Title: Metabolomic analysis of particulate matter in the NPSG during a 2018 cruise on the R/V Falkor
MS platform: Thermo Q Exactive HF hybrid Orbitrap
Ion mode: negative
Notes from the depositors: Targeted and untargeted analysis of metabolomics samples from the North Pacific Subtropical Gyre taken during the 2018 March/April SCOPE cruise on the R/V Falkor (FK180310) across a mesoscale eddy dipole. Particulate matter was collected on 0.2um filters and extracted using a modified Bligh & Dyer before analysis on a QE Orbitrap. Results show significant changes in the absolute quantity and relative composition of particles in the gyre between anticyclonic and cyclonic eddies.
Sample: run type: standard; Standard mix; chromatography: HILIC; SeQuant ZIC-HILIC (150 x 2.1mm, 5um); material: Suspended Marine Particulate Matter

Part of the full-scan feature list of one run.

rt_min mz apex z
8.01 61.010 2.1e5 -
8.01 99.019 2.0e5 -
8.01 114.019 1.9e5 -
8.01 96.056 1.9e5 -
8.01 184.062 1.5e5 -
8.01 92.049 1.4e5 -
8.01 153.066 1.3e5 -
8.03 300.685 5.7e5 -
8.03 263.114 2.3e5 -
8.04 227.288 1.9e5 -
8.06 322.065 2.9e5 -
8.06 116.024 1.2e5 -
8.06 165.078 1.2e5 -
8.07 283.088 4.5e5 -
8.07 102.027 3.6e5 -
8.09 60.967 4.7e5 -
8.09 157.015 1.4e5 -
8.10 95.024 3.1e5 -
8.10 61.027 2.8e5 -
8.10 108.019 2.3e5 -
8.10 135.055 1.2e5 -
8.10 99.008 1.2e5 -
8.12 224.763 3.9e5 -
8.12 180.842 2.4e5 -
8.12 61.036 2.4e5 -
8.12 178.844 2.2e5 -
8.12 220.767 2.0e5 -
8.12 394.818 1.7e5 -
8.12 119.034 1.3e5 -
8.13 392.820 5.0e5 -
8.13 84.008 1.3e5 -
8.15 184.822 8.8e5 -
8.15 296.688 1.7e5 -
8.16 180.826 8.9e5 -
8.16 167.851 3.5e5 -
8.16 113.060 1.2e5 -
8.18 222.765 4.9e5 -
8.18 390.822 3.5e5 -
8.18 298.686 2.1e5 -
8.18 171.847 1.7e5 -
8.18 146.024 1.1e5 -
8.19 60.983 7.1e5 -
8.19 299.685 4.7e5 -
8.19 307.678 3.0e5 -
8.19 310.675 2.3e5 -
8.21 160.842 2.0e5 -
8.21 144.056 1.7e5 -
8.22 163.062 4.5e5 -
8.22 133.051 4.1e5 -
8.22 175.061 3.5e5 -
8.22 65.013 3.4e5 -
8.22 227.285 2.0e5 -
8.22 291.145 1.2e5 -
8.24 61.027 3.0e5 -
8.25 76.990 9.7e5 -
8.25 61.017 5.1e5 -
8.25 116.047 1.7e5 -
8.27 60.947 2.5e5 -
8.27 60.974 1.9e5 -
8.28 60.967 5.0e5 -
8.28 201.113 1.7e5 -
8.28 157.015 1.2e5 -
8.30 80.011 1.3e5 -
8.33 156.000 3.2e5 -
8.33 105.959 1.8e5 -
8.34 308.676 8.7e5 -
8.34 93.008 1.3e5 -
8.36 317.161 1.7e5 -
8.37 171.067 4.6e5 -
8.37 198.078 2.2e5 -
8.37 294.689 1.2e5 -
8.39 148.051 4.8e5 -
8.39 121.051 4.6e5 -
8.39 300.980 4.4e5 -
8.39 118.040 4.2e5 -
8.39 163.062 3.9e5 -
8.39 107.024 2.9e5 -
8.39 147.067 2.5e5 -
8.39 66.009 2.4e5 -
8.39 95.024 1.7e5 -
8.39 99.019 1.5e5 -
8.42 92.024 6.0e5 -
8.42 82.029 5.4e5 -
8.42 120.056 5.0e5 -
8.42 131.035 4.9e5 -
8.42 134.035 4.7e5 -
8.42 68.013 4.5e5 -
8.42 130.040 4.5e5 -
8.42 157.051 4.4e5 -
8.42 136.051 4.3e5 -
8.42 122.035 4.3e5 -
8.42 150.066 4.3e5 -
8.42 65.013 4.2e5 -
8.42 82.040 3.8e5 -
8.42 86.024 3.5e5 -
8.42 65.997 3.0e5 -
8.42 111.055 2.8e5 -
8.42 124.051 2.7e5 -
8.42 110.035 2.7e5 -
8.42 189.077 2.6e5 -
8.42 121.040 2.5e5 -
8.42 162.066 2.4e5 -
8.42 146.071 2.3e5 -
8.42 177.077 2.3e5 -
8.42 149.046 2.3e5 -
8.42 96.911 2.3e5 -
8.42 172.062 2.1e5 -
8.42 94.913 2.0e5 -
8.42 138.066 2.0e5 -
8.42 125.035 1.8e5 -
8.42 108.019 1.4e5 -
8.42 114.019 1.3e5 -
8.42 245.103 1.3e5 -
8.42 200.094 1.2e5 -
8.43 60.982 6.1e5 -
8.43 190.974 4.1e5 -
8.43 60.976 1.3e5 -
8.45 169.849 5.2e5 -
8.46 61.010 1.5e5 -
8.46 133.040 1.4e5 -
8.49 134.981 5.8e5 -
8.49 183.044 1.5e5 -
8.49 273.098 1.4e5 -
8.51 148.961 3.4e5 -
8.51 90.009 1.9e5 -
8.51 202.073 1.5e5 -
8.51 206.952 1.5e5 -
8.52 75.993 9.5e5 -
8.52 61.001 5.5e5 -
8.52 61.027 2.4e5 -
8.52 165.019 1.5e5 -
8.52 160.051 1.4e5 -
8.52 96.976 1.2e5 -
8.54 302.007 7.6e5 -
8.55 181.046 6.6e5 -
8.57 300.009 8.3e5 -
8.57 234.106 1.7e5 -
8.57 100.039 1.3e5 -
8.58 191.975 2.0e5 -
8.59 60.870 5.7e5 -
8.59 116.047 4.0e5 -
8.59 289.093 2.8e5 -
8.59 66.009 2.6e5 -
8.61 123.901 3.8e5 -
8.61 125.899 1.7e5 -
8.62 262.728 4.6e5 -
8.62 264.726 2.0e5 -
8.62 192.972 1.8e5 -
8.64 260.731 7.2e5 -
8.64 258.733 6.6e5 -
8.64 346.872 3.6e5 -
8.64 256.735 2.8e5 -
8.64 348.870 2.5e5 -
8.64 261.730 1.4e5 -
8.65 259.732 3.1e5 -
8.65 257.734 3.1e5 -
8.65 61.027 2.6e5 -
8.65 157.015 1.6e5 -
8.65 180.066 1.5e5 -
8.65 255.736 1.3e5 -
8.65 291.145 1.2e5 -
8.69 61.002 5.6e5 -
8.69 61.009 1.7e5 -
8.69 256.060 1.2e5 -
8.70 133.984 4.6e5 -
8.70 61.036 1.9e5 -
8.70 211.786 1.4e5 -
8.70 220.776 1.4e5 -
8.72 213.784 2.7e5 -
8.72 136.891 1.3e5 -
8.73 214.783 6.2e5 -
8.73 218.778 3.5e5 -
8.73 215.781 1.7e5 -
8.73 134.960 1.5e5 -
8.75 178.815 4.6e5 -
8.75 212.785 3.3e5 -
8.75 180.812 2.6e5 -
8.76 216.780 6.3e5 -
8.78 130.040 4.6e5 -
8.78 118.040 4.2e5 -
8.78 131.035 4.0e5 -
8.78 176.817 2.7e5 -
8.78 93.008 1.9e5 -
8.78 119.024 1.5e5 -
8.78 208.941 1.3e5 -
8.78 90.009 1.3e5 -
8.79 61.017 5.0e5 -
8.79 262.094 3.8e5 -
8.81 92.959 9.5e5 -
8.81 128.891 7.9e5 -
8.81 167.836 4.5e5 -
8.81 60.966 3.2e5 -
8.81 195.811 2.0e5 -
8.81 186.078 1.9e5 -
8.81 202.073 1.3e5 -
8.81 96.911 1.2e5 -
8.82 145.051 5.5e5 -
8.82 134.894 3.5e5 -
8.82 136.051 3.0e5 -
8.82 122.035 2.4e5 -
